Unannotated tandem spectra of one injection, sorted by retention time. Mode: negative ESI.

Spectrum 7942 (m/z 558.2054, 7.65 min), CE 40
m/z 78.9580 intensidad 0.07
m/z 112.9845 intensidad 0.03
m/z 140.0102 intensidad 0.02
m/z 152.9940 intensidad 0.05
m/z 174.0041 intensidad 0.02
m/z 225.1856 intensidad 1.00
m/z 225.2115 intensidad 0.03
m/z 226.1896 intensidad 0.03
m/z 326.2249 intensidad 0.02
m/z 336.1813 intensidad 0.02
m/z 422.2310 intensidad 0.52
m/z 490.2201 intensidad 0.17
m/z 549.4645 intensidad 0.02

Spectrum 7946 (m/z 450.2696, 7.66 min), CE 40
m/z 78.9579 intensidad 0.41
m/z 96.9590 intensidad 0.91
m/z 100.0394 intensidad 0.44
m/z 167.0114 intensidad 0.23
m/z 178.9633 intensidad 0.18
m/z 201.1429 intensidad 0.16
m/z 253.2171 intensidad 1.00
m/z 282.2514 intensidad 0.33
m/z 283.2301 intensidad 0.30
m/z 283.2651 intensidad 0.95
m/z 284.2228 intensidad 0.46
m/z 304.0894 intensidad 0.21
m/z 313.1736 intensidad 0.15
m/z 375.2491 intensidad 0.19

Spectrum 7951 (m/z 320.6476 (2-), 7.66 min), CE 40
m/z 56.0213 intensidad 0.10
m/z 78.9578 intensidad 0.21
m/z 79.9565 intensidad 0.19
m/z 106.9799 intensidad 0.12
m/z 114.9033 intensidad 0.11
m/z 116.9273 intensidad 1.00
m/z 138.0218 intensidad 0.18
m/z 152.9949 intensidad 0.47
m/z 174.9547 intensidad 0.19
m/z 216.9915 intensidad 0.13
m/z 219.5355 intensidad 0.85
m/z 240.9895 intensidad 0.18
m/z 254.9852 intensidad 0.14
m/z 260.9988 intensidad 0.14
m/z 267.2338 intensidad 0.20
m/z 281.0061 intensidad 0.15
m/z 300.9901 intensidad 0.31
m/z 303.4637 intensidad 0.12
m/z 340.1311 intensidad 0.12
m/z 403.6457 intensidad 0.11
m/z 559.7723 intensidad 0.13

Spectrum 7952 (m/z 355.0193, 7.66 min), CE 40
m/z 75.0074 intensidad 0.12
m/z 99.9242 intensidad 0.10
m/z 190.9919 intensidad 0.13
m/z 197.1266 intensidad 0.09
m/z 210.9978 intensidad 0.18
m/z 218.2106 intensidad 1.00
m/z 231.0042 intensidad 0.18
m/z 314.9863 intensidad 0.21
m/z 334.9922 intensidad 0.23

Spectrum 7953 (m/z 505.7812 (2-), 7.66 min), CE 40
m/z 76.2788 intensidad 0.07
m/z 76.7601 intensidad 0.07
m/z 78.0917 intensidad 0.06
m/z 78.9578 intensidad 0.40
m/z 113.6545 intensidad 0.07
m/z 134.8484 intensidad 0.07
m/z 140.0102 intensidad 0.08
m/z 144.1069 intensidad 0.06
m/z 152.9946 intensidad 0.50
m/z 164.9256 intensidad 0.07
m/z 181.2242 intensidad 0.06
m/z 196.0371 intensidad 0.15
m/z 218.6103 intensidad 0.55
m/z 238.8746 intensidad 0.06
m/z 253.2165 intensidad 0.82
m/z 254.2191 intensidad 0.09
m/z 267.2322 intensidad 1.00
m/z 268.2359 intensidad 0.14
m/z 269.2123 intensidad 0.19
m/z 309.2469 intensidad 0.08
m/z 345.1175 intensidad 0.07
m/z 369.2468 intensidad 0.07
m/z 437.2358 intensidad 0.13
m/z 438.1413 intensidad 0.06
m/z 505.7872 intensidad 0.09
m/z 540.3693 intensidad 0.08

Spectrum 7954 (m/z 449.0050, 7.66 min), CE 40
m/z 78.9576 intensidad 0.33
m/z 96.9592 intensidad 0.14
m/z 176.9599 intensidad 0.13
m/z 224.8292 intensidad 0.12
m/z 224.8513 intensidad 0.18
m/z 264.9888 intensidad 0.17
m/z 281.2143 intensidad 0.24
m/z 281.2483 intensidad 1.00
m/z 339.2697 intensidad 0.12
m/z 388.9929 intensidad 0.13
m/z 428.9905 intensidad 0.24

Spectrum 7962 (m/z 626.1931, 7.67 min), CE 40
m/z 62.8986 intensidad 0.01
m/z 78.9578 intensidad 0.07
m/z 112.9841 intensidad 0.12
m/z 140.0109 intensidad 0.02
m/z 152.9945 intensidad 0.02
m/z 153.9762 intensidad 0.01
m/z 196.0368 intensidad 0.04
m/z 210.8870 intensidad 0.01
m/z 214.0480 intensidad 0.02
m/z 219.9436 intensidad 0.09
m/z 225.1149 intensidad 0.01
m/z 225.1593 intensidad 0.03
m/z 225.1854 intensidad 1.00
m/z 226.1879 intensidad 0.02
m/z 422.2311 intensidad 0.54
m/z 422.2961 intensidad 0.02
m/z 425.1001 intensidad 0.01
m/z 490.2172 intensidad 0.21

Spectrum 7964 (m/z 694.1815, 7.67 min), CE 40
m/z 78.9579 intensidad 0.07
m/z 112.9843 intensidad 0.30
m/z 150.8596 intensidad 0.03
m/z 156.0321 intensidad 0.03
m/z 174.7841 intensidad 0.03
m/z 196.0369 intensidad 0.05
m/z 218.2002 intensidad 0.26
m/z 225.1853 intensidad 1.00
m/z 226.1880 intensidad 0.03
m/z 422.2303 intensidad 0.37
m/z 490.2181 intensidad 0.38

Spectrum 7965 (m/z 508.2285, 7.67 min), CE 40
m/z 59.0126 intensidad 0.59
m/z 59.0852 intensidad 0.07
m/z 78.9577 intensidad 0.35
m/z 174.9551 intensidad 0.12
m/z 196.0373 intensidad 0.20
m/z 214.0468 intensidad 0.10
m/z 218.1785 intensidad 0.28
m/z 218.2196 intensidad 0.12
m/z 224.8374 intensidad 0.13
m/z 235.9259 intensidad 0.09
m/z 243.1956 intensidad 0.43
m/z 284.9741 intensidad 0.26
m/z 285.9748 intensidad 0.23
m/z 301.2396 intensidad 0.07
m/z 440.2419 intensidad 1.00
m/z 456.8123 intensidad 0.08

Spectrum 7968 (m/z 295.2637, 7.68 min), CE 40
m/z 86.9925 intensidad 0.02
m/z 102.9879 intensidad 0.02
m/z 114.9874 intensidad 0.04
m/z 130.9826 intensidad 0.14
m/z 131.9828 intensidad 0.02
m/z 158.9776 intensidad 0.26
m/z 159.9781 intensidad 0.03
m/z 178.9903 intensidad 0.01
m/z 190.9921 intensidad 0.01
m/z 206.9859 intensidad 0.02
m/z 214.9915 intensidad 0.02
m/z 226.9654 intensidad 0.05
m/z 226.9918 intensidad 0.03
m/z 228.9888 intensidad 0.02
m/z 230.9861 intensidad 0.01
m/z 234.9999 intensidad 0.02
m/z 254.9870 intensidad 0.04
m/z 266.9845 intensidad 0.03
m/z 274.9944 intensidad 0.02
m/z 287.1716 intensidad 0.01
m/z 295.2638 intensidad 1.00

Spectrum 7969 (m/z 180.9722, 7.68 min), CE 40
m/z 68.9945 intensidad 0.04
m/z 84.9894 intensidad 0.01
m/z 92.9186 intensidad 0.01
m/z 112.9617 intensidad 0.01
m/z 112.9845 intensidad 1.00

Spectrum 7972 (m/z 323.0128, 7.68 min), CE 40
m/z 74.0234 intensidad 0.97
m/z 136.0894 intensidad 0.10
m/z 146.9609 intensidad 0.11
m/z 178.9913 intensidad 0.10
m/z 198.9983 intensidad 0.19
m/z 219.0046 intensidad 0.15
m/z 256.1915 intensidad 1.00
m/z 262.9930 intensidad 0.14
m/z 283.0013 intensidad 0.15
m/z 302.9864 intensidad 0.19

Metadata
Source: Edwardsiella tarda
MS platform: Agilent 6470A
Preparation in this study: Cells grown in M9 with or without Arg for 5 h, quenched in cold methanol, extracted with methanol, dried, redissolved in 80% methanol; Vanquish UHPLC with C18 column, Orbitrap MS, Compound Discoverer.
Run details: strain: ATCC 15947; medium: M9 minimal medium; treatment: control (no arginine); time: 5 h; material: Bacterial cells
Dataset: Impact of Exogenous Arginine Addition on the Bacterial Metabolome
